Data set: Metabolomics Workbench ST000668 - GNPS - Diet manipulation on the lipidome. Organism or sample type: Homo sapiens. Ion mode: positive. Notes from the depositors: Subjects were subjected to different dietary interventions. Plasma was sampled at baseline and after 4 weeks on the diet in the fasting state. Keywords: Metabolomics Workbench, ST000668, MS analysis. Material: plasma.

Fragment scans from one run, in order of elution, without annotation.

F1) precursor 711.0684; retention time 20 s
strong (>30%): 336.033 338.030 340.027
medium (5-30%): 177.032 179.029 283.033 285.029 391.030 442.033 444.030 446.026 497.029 499.025
weak (<5%): 287.026 389.033 393.026 658.024

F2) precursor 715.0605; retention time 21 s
strong (>30%): 338.050 340.048 342.044
medium (5-30%): 177.043 179.040 181.037 285.046 287.043 336.053 393.050 395.047 444.055 446.053 448.050 450.047 499.055 501.053 503.050 715.062
weak (<5%): 283.049 344.040 391.052

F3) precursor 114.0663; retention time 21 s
strong (>30%): 86.067

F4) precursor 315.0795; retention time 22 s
strong (>30%): 144.102 150.977 162.112 202.970 203.050
medium (5-30%): 112.893 114.893 116.890 150.990 198.094 232.804 254.855
weak (<5%): 136.942 232.976

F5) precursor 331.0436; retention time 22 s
strong (>30%): 144.103 150.976 162.112 202.967 203.052
medium (5-30%): 114.891 116.890 136.941 151.005 166.947 181.070 232.824 243.062 248.789 249.063 315.131 331.047
weak (<5%): 112.896 155.957 173.028 198.061 314.977

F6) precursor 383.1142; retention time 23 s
strong (>30%): 136.940 202.969 218.943 284.972 300.946
medium (5-30%): 120.966 285.976
weak (<5%): 162.113 166.951 203.052 203.973 367.995

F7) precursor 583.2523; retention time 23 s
strong (>30%): 202.968 218.942 284.971 300.946 382.949
medium (5-30%): 136.939 583.254
weak (<5%): 138.937 220.942 222.984 285.974 297.123 299.139 302.937 316.921 318.915 367.979 383.195 383.334 484.916 500.867

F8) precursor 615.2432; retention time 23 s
strong (>30%): 202.967 218.943 284.971 300.945 382.949 583.251
medium (5-30%): 114.892 136.940 138.937 220.941 276.902 292.873 294.870 297.126 299.140 302.945 316.923 318.918 484.930 582.866 582.899 615.251

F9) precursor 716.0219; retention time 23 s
strong (>30%): 202.969 218.942 284.973 300.947 382.950 583.250
medium (5-30%): 136.938 138.939 234.917 276.906 292.875 294.872 297.122 299.143 302.945 316.919 318.917 320.917 474.851 532.980 614.974 615.240

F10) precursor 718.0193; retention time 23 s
strong (>30%): 218.942 284.971 300.945 316.918 382.950 583.251
medium (5-30%): 136.937 202.967 234.916 292.874 294.874 297.122 318.916 332.891 398.923 480.921 496.901 578.902 582.865 615.243 715.824 716.016

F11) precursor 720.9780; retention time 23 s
strong (>30%): 218.942 292.876 294.871 300.944 316.918 382.949 540.881 556.849 583.256
medium (5-30%): 136.939 234.917 276.900 278.897 284.970 318.918 332.891 398.921 458.877 480.926 562.927 578.905 622.887

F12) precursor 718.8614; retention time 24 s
strong (>30%): 218.942 234.916 300.945 316.919 496.900 594.875 718.862
medium (5-30%): 136.939 276.901 292.875 294.872 332.892 398.921 414.898 456.882 458.877 538.885 540.880 554.858 562.926 620.879 638.854

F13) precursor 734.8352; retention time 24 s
strong (>30%): 218.943 234.917 276.901 292.875 300.946 316.920 456.882 496.899 538.885 554.859 594.877 636.863 718.866 734.836
medium (5-30%): 332.894 398.920 414.899 472.854 480.924 562.927 578.901 638.862

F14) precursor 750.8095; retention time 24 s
strong (>30%): 292.876 316.920 456.879 472.856 496.899 554.857 570.832 594.872 734.838 750.811
medium (5-30%): 218.943 234.917 276.900 300.947 332.893 398.925 480.928 538.883 578.903 636.864 652.835 718.865

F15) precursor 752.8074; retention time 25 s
strong (>30%): 292.875 294.872 316.921 472.855 496.899 554.860 570.831 594.875 734.837 750.811 752.811
medium (5-30%): 218.943 234.916 300.945 332.895 456.881 474.849 556.856 572.828 652.831 654.836 718.865

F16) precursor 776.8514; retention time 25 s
strong (>30%): 292.874 316.919 318.918 496.896 498.896 580.898 596.872 776.853
medium (5-30%): 218.942 234.915 294.873 300.946 398.920 472.854 480.924 554.855 570.828 578.899 594.875 678.871 750.808 752.809

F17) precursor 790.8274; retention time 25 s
strong (>30%): 234.916 316.919 332.893 414.895 496.897 512.871 594.876 596.874 610.846 692.849 776.851 790.827
medium (5-30%): 218.942 300.945 318.917 398.921 498.897 578.903 580.900 678.875 750.808 752.806

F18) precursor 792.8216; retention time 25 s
strong (>30%): 234.916 316.919 332.893 414.896 496.897 512.870 594.872 596.874 610.846 790.827 792.824
medium (5-30%): 218.941 318.918 334.891 398.922 416.893 498.896 514.868 612.845 692.848 694.845 776.850

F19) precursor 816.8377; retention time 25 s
strong (>30%): 234.915 316.919 318.916 332.893 334.892 414.895 496.898 498.895 512.873 514.867 594.872 596.873 610.847 612.847 790.827 792.824
medium (5-30%): 218.941 300.947 398.923 416.896 692.855 694.846

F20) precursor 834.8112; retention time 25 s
strong (>30%): 234.917 292.873 300.945 316.919 318.917 332.895 414.895 496.899 498.895 512.875 514.874 594.874 596.874 610.851 612.846 694.851 776.855 790.829 792.823 816.839 834.815
medium (5-30%): 334.893

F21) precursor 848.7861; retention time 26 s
strong (>30%): 234.918 292.875 294.872 316.918 332.893 414.895 456.880 496.901 498.896 512.872 514.868 570.828 594.879 596.875 610.850 694.847 750.809 790.829 792.826 816.839 834.806 848.789

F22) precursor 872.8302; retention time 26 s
strong (>30%): 316.919 332.893 496.898 512.872 578.900 594.875 676.877 774.857 872.829
medium (5-30%): 234.915 292.874 300.944 398.923 414.895 480.925 570.825 610.847 692.854 790.826 792.824 834.814 848.789

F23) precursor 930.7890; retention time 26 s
strong (>30%): 316.919 414.896 496.893 512.870 578.902 594.872 676.872 774.857 848.789 872.830 930.786
medium (5-30%): 234.917 292.877 300.944 332.896 398.922 472.856 480.926 554.860 610.847 750.806 834.810

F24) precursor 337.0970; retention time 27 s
strong (>30%): 218.943 234.917
medium (5-30%): 136.941 138.938 176.875 236.913 316.918 332.896 334.894
weak (<5%): 140.935 236.948 290.884 317.133 335.120 335.164

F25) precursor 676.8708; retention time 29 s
strong (>30%): 218.941 234.915 300.944 316.919 425.136 480.924 578.901 579.346
medium (5-30%): 136.939 284.972 332.892 363.046 382.947 398.920 414.891 464.946 496.903 498.894 562.925 562.955 660.897 661.179

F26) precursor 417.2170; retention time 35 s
strong (>30%): 119.085 120.088 409.160
medium (5-30%): 121.091 387.181 417.214
weak (<5%): 117.067 133.065 134.066 135.080 136.083 147.067 369.175 392.288

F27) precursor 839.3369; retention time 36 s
strong (>30%): 453.167
medium (5-30%): 425.136 502.316 558.420 839.339
weak (<5%): 415.211 460.269 473.264 541.392

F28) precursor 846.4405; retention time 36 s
strong (>30%): 415.209 432.236 846.437
medium (5-30%): 119.085 281.138 453.165
weak (<5%): 135.080 295.117 397.199 425.135 839.334

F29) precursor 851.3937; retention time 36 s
strong (>30%): 437.192 851.396
medium (5-30%): 415.211
weak (<5%): 119.086 281.138 432.236

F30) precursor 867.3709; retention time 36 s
strong (>30%): 453.165 454.719 867.365
medium (5-30%): 437.191 451.722 454.057 454.077 454.244 454.378 454.409 454.553 454.879 455.057
weak (<5%): 454.289 851.392

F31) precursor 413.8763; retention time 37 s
strong (>30%): 201.053 286.142
medium (5-30%): 135.043 143.048 171.042 173.058
weak (<5%): 115.055 159.041 281.149

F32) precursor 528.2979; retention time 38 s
strong (>30%): 415.208 516.331
medium (5-30%): 119.085 135.080 514.181 514.315 528.294
weak (<5%): 133.083 281.136 327.196 397.199 516.181

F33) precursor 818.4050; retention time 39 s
strong (>30%): 415.210 432.236 616.459
medium (5-30%): 119.085 387.181 404.204 516.328 599.433 818.412
weak (<5%): 135.080 175.131 233.175 281.137 514.183 514.313

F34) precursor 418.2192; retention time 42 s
strong (>30%): 119.085 120.088 418.218
medium (5-30%): 121.091 133.064 135.080 136.083 249.111
weak (<5%): 115.054 117.069 118.073 122.094 134.068 137.085 267.118 283.141 284.146 383.219 383.319 400.206 401.191 401.231

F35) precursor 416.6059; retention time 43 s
strong (>30%): 119.086 120.089
medium (5-30%): 135.080 136.083
weak (<5%): 91.055 117.070 133.064 282.141 397.200

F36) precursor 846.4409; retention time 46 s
strong (>30%): 415.210 432.237
medium (5-30%): 119.086 281.138 846.439
weak (<5%): 135.080 473.264

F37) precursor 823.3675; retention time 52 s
strong (>30%): 409.171 437.192 823.377
medium (5-30%): 408.184 438.196 439.199 453.166 454.170 455.167
weak (<5%): 407.183

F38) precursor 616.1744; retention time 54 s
strong (>30%): 453.167 502.316 616.174
medium (5-30%): 455.169 457.258 516.318 557.161
weak (<5%): 161.131 261.110 263.126 281.244 299.255 415.216 439.244 448.209 455.255 471.229 497.155 502.273 516.151 516.369 516.401

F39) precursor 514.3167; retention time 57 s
strong (>30%): 497.367 514.314
medium (5-30%): 119.085 133.086 177.112 371.228 415.210 456.286
weak (<5%): 100.112 135.081 173.130 215.201 259.228 281.138 283.174 413.195 433.363 454.159 461.356 469.254 479.371 497.258

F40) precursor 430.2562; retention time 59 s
strong (>30%): 133.064 251.126 423.154 430.256
medium (5-30%): 350.099 385.198 406.163
weak (<5%): 88.113 279.121 385.297 413.192 423.327

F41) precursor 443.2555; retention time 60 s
strong (>30%): 59.062 133.064 251.126 423.154 430.255 443.257
medium (5-30%): 119.084 120.088 263.129 264.129 385.200 389.337 398.203 406.158 413.196 423.205 430.159
weak (<5%): 135.080 279.121 423.330 425.356 430.315

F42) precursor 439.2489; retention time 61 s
strong (>30%): 321.238
medium (5-30%): 119.085 439.244
weak (<5%): 261.111 275.118 279.039 320.216 321.136 321.188 334.091

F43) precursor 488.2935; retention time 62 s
strong (>30%): 119.084 321.238 439.199
medium (5-30%): 133.065 135.079 147.115 157.099 159.115 177.126 249.109 321.208 383.182 417.347 422.345 425.232 435.373 439.144 439.176 439.233 439.273 471.367
weak (<5%): 309.176

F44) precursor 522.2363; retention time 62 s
strong (>30%): 393.085 449.148 488.300
medium (5-30%): 260.991 309.170 321.239 337.024 425.231 435.368 439.195 471.331 488.337 488.377 505.221 505.243 509.209 522.240
weak (<5%): 105.070 249.109 265.104 439.295 453.356

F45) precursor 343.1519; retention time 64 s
strong (>30%): 230.247
medium (5-30%): 163.075 187.003 299.257
weak (<5%): 122.095 212.237 243.063 245.226 263.238 281.250 299.123 300.985 301.132

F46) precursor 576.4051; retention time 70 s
strong (>30%): 494.323
medium (5-30%): 184.073 397.201 476.312 559.385 564.299 576.410
weak (<5%): 133.086 274.274 277.219 442.261 505.229 547.262 564.446

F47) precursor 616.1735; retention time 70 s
strong (>30%): 494.322 576.409 616.175
medium (5-30%): 184.073 397.200 476.313 557.165 559.380 564.297
weak (<5%): 177.112 263.128 274.275 277.210 417.243 505.233 564.323 564.446 576.309 576.450 599.432

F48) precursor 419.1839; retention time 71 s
strong (>30%): 136.083 399.208 399.248 419.182
medium (5-30%): 120.089 129.056 133.065 135.080 147.115 157.092 158.105 199.075 265.130 285.128 299.161 356.975 399.273 399.320 399.337
weak (<5%): 134.071 137.085 150.096

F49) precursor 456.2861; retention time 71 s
strong (>30%): 59.063 419.182 456.283
medium (5-30%): 60.069 133.066 135.081 136.085 156.136 156.154 208.182 209.104 265.128 299.158 399.027 399.197 399.209 399.244 399.263 399.305 419.312
weak (<5%): 88.112 381.315

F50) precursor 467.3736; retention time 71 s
strong (>30%): 156.137 419.181 455.250 456.281
medium (5-30%): 264.131 265.137 279.232 299.158 399.199 399.214 399.250 399.326 399.346 413.336 455.153
weak (<5%): 161.095 161.131 175.153 335.294 455.174 455.272 455.331

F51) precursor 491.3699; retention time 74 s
strong (>30%): 184.073 249.113 397.201 460.267 473.265 482.324
medium (5-30%): 133.062 171.120 177.127 207.102 231.101 233.114 263.128 291.159 415.212 419.181 425.233 473.355 482.195 482.358
weak (<5%): 159.084 456.248

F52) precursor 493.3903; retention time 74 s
strong (>30%): 184.074 249.113 397.200 460.267 473.267 482.321 491.324
medium (5-30%): 207.101 231.101 233.113 263.131 291.161 415.209 425.214 456.355 460.295 473.243 473.365 482.194 482.402 491.283 491.376

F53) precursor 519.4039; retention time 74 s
strong (>30%): 184.073 249.112 397.198 415.209 457.232 460.267 482.323 491.327 493.315 516.303
medium (5-30%): 207.099 263.133 419.182 447.342 473.263 473.342 475.378 482.204 493.253 493.387 516.333 516.381

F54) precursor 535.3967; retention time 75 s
strong (>30%): 339.248 397.198 460.266 516.309 532.278 532.390 535.396
medium (5-30%): 184.070 249.112 415.209 457.231 473.205 473.263 482.201 482.323 491.322 491.364 493.395 515.351 516.361 519.327 520.333

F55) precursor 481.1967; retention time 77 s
strong (>30%): 133.064 405.167 425.345 465.226 481.195
medium (5-30%): 149.134 291.158
weak (<5%): 465.354

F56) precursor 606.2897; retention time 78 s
strong (>30%): 507.247 558.292 566.318 590.318
medium (5-30%): 499.223 526.294 531.249 586.451 590.428 606.293
weak (<5%): 146.983 407.261 415.248 501.292 526.336 547.227 573.403

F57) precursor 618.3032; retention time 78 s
strong (>30%): 507.247 558.290 566.320 590.317 618.304
medium (5-30%): 499.214 502.256 526.289 531.244 586.447 590.424 606.292
weak (<5%): 104.108 337.211 383.250 415.252 447.258 606.335

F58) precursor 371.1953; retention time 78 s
strong (>30%): 371.197
medium (5-30%): 57.072 59.063 71.051 119.085 147.087 147.115 159.018 159.032

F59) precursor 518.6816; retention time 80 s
strong (>30%): 184.072 494.322
medium (5-30%): 337.272 424.341 476.310 478.293
weak (<5%): 371.197 460.277 494.373

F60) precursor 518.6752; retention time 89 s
strong (>30%): 146.981 313.272 459.246
weak (<5%): 184.072 257.244 335.254 516.669

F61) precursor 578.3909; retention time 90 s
strong (>30%): 520.337 546.351 566.319
medium (5-30%): 184.072 502.328 507.245 518.319 578.387
weak (<5%): 459.246

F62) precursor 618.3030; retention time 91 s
strong (>30%): 520.337
medium (5-30%): 184.073 507.247 518.318 546.350 566.319 578.385 618.305
weak (<5%): 502.327 558.280 578.324

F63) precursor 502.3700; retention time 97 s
strong (>30%): 184.073 496.339
medium (5-30%): 125.000 313.274 443.274 478.330
weak (<5%): 419.255
